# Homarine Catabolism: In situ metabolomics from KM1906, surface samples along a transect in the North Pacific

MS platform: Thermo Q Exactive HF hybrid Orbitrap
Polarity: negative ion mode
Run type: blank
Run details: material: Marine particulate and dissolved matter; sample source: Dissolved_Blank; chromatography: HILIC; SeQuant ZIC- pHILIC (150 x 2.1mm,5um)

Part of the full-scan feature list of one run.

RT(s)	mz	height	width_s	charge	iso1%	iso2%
1038	65.013	4.2e5	7	-	-	-
1039	61.017	4.1e5	8	-	-	-
1045	61.987	1.1e6	13	-	-	-
1053	172.957	1.3e6	53	-	-	-
1056	154.947	4.2e5	35	-	-	-
1056	162.959	3.6e5	55	-	-	-
1061	61.017	4.0e5	6	-	-	-
1062	61.987	1.1e6	5	-	-	-
1067	118.941	2.3e6	12	-	-	-
1067	260.874	2.1e6	17	-	-	-
1068	238.892	2.8e7	11	1	0	2
1068	61.987	1.1e6	18	-	-	-
1068	316.869	5.8e5	9	-	-	-
1068	78.958	4.4e5	14	-	-	-
1069	158.925	1.8e6	13	-	-	-
1069	61.017	8.0e5	6	-	-	-
1069	478.791	5.0e5	9	-	-	-
1069	500.773	4.1e5	9	-	-	-
1071	282.856	6.4e5	17	-	-	-
1071	61.001	3.7e5	38	-	-	-
1072	96.959	8.7e5	14	-	-	-
1074	135.944	3.6e5	72	-	-	-
1078	109.040	1.4e6	10	-	-	-
1078	107.035	1.3e6	8	-	-	-
1078	145.051	7.1e5	6	-	-	-
1078	163.062	4.3e5	6	-	-	-
1078	134.035	4.0e5	6	-	-	-
1078	121.051	4.0e5	6	-	-	-
1078	122.035	3.8e5	9	-	-	-
1078	131.035	3.8e5	7	-	-	-
1084	61.987	1.2e6	7	-	-	-
1092	61.017	7.4e5	8	-	-	-
1096	90.970	4.0e5	193	-	-	-
1097	61.987	1.2e6	11	-	-	-
1099	318.858	6.1e5	12	-	-	-
1105	107.035	1.2e6	6	-	-	-
1105	83.024	9.7e5	6	-	-	-
1105	132.056	7.9e5	10	-	-	-
1105	145.051	5.6e5	6	-	-	-
1105	148.051	5.2e5	6	-	-	-
1105	163.062	4.8e5	6	-	-	-
1105	92.024	4.8e5	5	-	-	-
1105	122.035	3.7e5	6	-	-	-
1106	65.013	5.7e5	4	-	-	-
1106	82.029	4.0e5	5	-	-	-
1110	61.987	1.2e6	13	-	-	-
1114	61.987	1.0e6	5	-	-	-
1119	109.040	1.6e6	6	-	-	-
1119	83.024	1.3e6	9	-	-	-
1120	61.017	4.2e5	11	-	-	-
1120	122.035	3.8e5	4	-	-	-
1128	122.035	3.6e5	5	-	-	-
1129	83.024	1.2e6	7	-	-	-
1130	61.017	6.3e5	21	-	-	-
1131	61.987	1.2e6	18	-	-	-
1132	80.964	7.4e5	132	-	-	-
1132	145.051	5.9e5	9	-	-	-
1132	158.007	5.9e5	692	1	10	-
1133	109.040	1.6e6	10	-	-	-
1133	82.029	6.2e5	20	-	-	-
1133	214.080	5.5e5	118	-	-	-
1133	122.035	5.1e5	5	-	-	-
1133	210.059	3.8e5	26	-	-	-
1135	211.912	4.2e5	10	-	-	-
1138	141.000	3.7e5	236	-	-	-
1138	107.035	2.0e6	22	-	-	-
1138	91.029	1.1e6	14	1	8	-
1138	92.024	9.2e5	20	-	-	-
1138	65.013	8.4e5	8	-	-	-
1138	122.035	6.1e5	17	-	-	-
1138	121.051	5.3e5	24	-	-	-
1138	107.024	5.0e5	28	-	-	-
1138	120.056	5.0e5	15	-	-	-
1138	66.009	5.0e5	13	-	-	-
1138	81.045	4.8e5	14	-	-	-
1138	131.035	4.7e5	32	-	-	-
1138	95.024	4.7e5	14	-	-	-
1138	150.066	4.5e5	24	-	-	-
1138	123.055	3.9e5	27	-	-	-
1138	124.051	3.6e5	23	-	-	-
1138	108.019	3.5e5	5	-	-	-
1139	171.067	3.8e5	19	-	-	-
1141	61.987	1.3e6	12	-	-	-
1143	68.013	8.1e5	14	-	-	-
1143	145.051	8.0e5	15	-	-	-
1143	134.035	5.4e5	24	-	-	-
1143	163.062	4.7e5	35	-	-	-
1143	120.056	4.4e5	10	-	-	-
1143	105.045	4.3e5	30	-	-	-
1143	110.035	3.6e5	23	-	-	-
1148	90.970	5.0e5	87	-	-	-
1149	91.029	1.0e6	11	-	-	-
1149	116.927	5.3e5	80	-	-	-
1156	61.987	1.3e6	14	-	-	-
1158	61.017	4.2e5	10	-	-	-
1167	61.987	1.2e6	3	-	-	-
1170	122.035	3.9e5	10	-	-	-
1174	61.017	6.9e5	10	-	-	-
1175	61.017	5.5e5	8	-	-	-
1176	61.987	1.2e6	10	-	-	-
1177	91.029	8.5e5	11	-	-	-
1177	95.024	3.6e5	8	-	-	-
1181	61.987	1.2e6	14	-	-	-
1185	61.001	3.6e5	30	-	-	-
1194	107.036	7.7e5	7	-	-	-
1195	61.987	1.2e6	18	-	-	-
1195	109.040	1.7e6	10	-	-	-
1195	83.024	1.3e6	13	-	-	-
1195	91.029	9.8e5	14	1	6	-
1195	122.035	5.8e5	7	-	-	-
1195	131.035	4.8e5	10	-	-	-
1195	121.051	4.6e5	11	-	-	-
1195	130.040	4.6e5	10	-	-	-
1195	118.040	4.5e5	10	-	-	-
1195	107.024	4.3e5	7	-	-	-
1195	123.055	3.9e5	16	-	-	-
1195	171.067	3.6e5	10	-	-	-
1199	122.035	5.0e5	5	-	-	-
1206	109.040	1.7e6	11	-	-	-
1206	122.035	4.3e5	8	-	-	-
1208	211.912	3.6e5	13	-	-	-
1209	61.017	8.3e5	8	-	-	-
1212	61.987	1.1e6	5	-	-	-
1215	61.001	4.0e5	28	-	-	-
1221	61.987	1.3e6	15	-	-	-
1223	76.969	7.1e5	75	-	-	-
1224	214.080	5.7e5	176	1	8	-
1228	106.040	6.6e6	22	1	5	1
1228	107.035	2.4e6	10	1	4	-
1228	109.040	2.2e6	29	-	-	-
1228	83.024	1.7e6	6	-	-	-
1228	91.029	1.2e6	21	1	6	-
1228	145.051	1.0e6	10	-	-	-
1228	148.051	9.3e5	10	-	-	-
1228	136.051	7.6e5	19	1	8	-
1228	122.035	6.8e5	10	-	-	-
1228	92.024	6.7e5	23	-	-	-
1228	65.013	6.4e5	8	-	-	-
1228	131.035	6.3e5	10	-	-	-
1228	134.035	6.2e5	13	-	-	-
1228	118.040	6.0e5	6	-	-	-
1228	163.062	5.9e5	13	-	-	-
1228	121.051	5.7e5	13	-	-	-
1228	95.024	4.8e5	8	-	-	-
1228	150.066	4.8e5	22	-	-	-
1228	175.062	4.7e5	10	-	-	-
1228	130.040	4.6e5	13	-	-	-
1228	157.051	4.5e5	10	-	-	-
1228	107.024	4.4e5	23	-	-	-
1228	171.067	4.3e5	13	-	-	-
1228	124.051	3.9e5	14	-	-	-
1228	110.035	3.8e5	32	-	-	-
1228	159.067	3.8e5	10	-	-	-
1229	132.056	1.3e6	26	-	-	-
1229	105.045	5.0e5	23	-	-	-
1229	120.056	5.0e5	24	-	-	-
1229	133.051	3.8e5	13	-	-	-
1232	83.024	1.8e6	5	-	-	-
1232	68.013	8.5e5	19	-	-	-
1232	82.029	5.4e5	19	-	-	-
1232	61.001	3.6e5	28	-	-	-
1235	61.987	1.2e6	7	-	-	-
1236	91.021	3.6e5	287	-	-	-
1237	61.017	4.3e5	7	-	-	-
1238	61.987	1.2e6	12	-	-	-
1246	61.017	4.6e5	7	-	-	-
1251	61.017	6.0e5	6	-	-	-
1256	90.970	4.9e5	96	-	-	-
1258	83.024	1.3e6	27	1	5	-
1262	61.987	1.4e6	15	-	-	-
1263	122.035	4.9e5	10	-	-	-
1263	96.976	3.8e5	163	-	-	-
1267	122.035	4.1e5	8	-	-	-
1272	61.017	4.8e5	4	-	-	-
1275	61.987	1.2e6	7	-	-	-
1277	157.123	3.5e5	855	-	-	-
1277	109.040	1.3e6	11	-	-	-
1284	61.987	1.1e6	5	-	-	-
1291	61.017	7.2e5	7	1	7	-
1291	61.017	4.8e5	17	1	11	-
1291	211.912	3.7e5	6	-	-	-
1294	122.035	4.3e5	7	-	-	-
1294	107.024	3.5e5	11	-	-	-
1297	61.987	1.3e6	20	-	-	-
1298	115.075	5.3e5	480	1	11	-
1307	107.036	9.1e5	9	-	-	-
1308	61.987	1.2e6	5	-	-	-
1308	68.013	7.5e5	14	-	-	-
1308	101.060	3.6e5	255	-	-	-
1309	109.040	1.8e6	20	-	-	-
1309	83.024	1.6e6	13	-	-	-
1309	91.029	8.4e5	25	-	-	-
1309	61.017	6.9e5	9	-	-	-
1309	65.013	6.2e5	7	-	-	-
1309	82.029	4.5e5	22	-	-	-
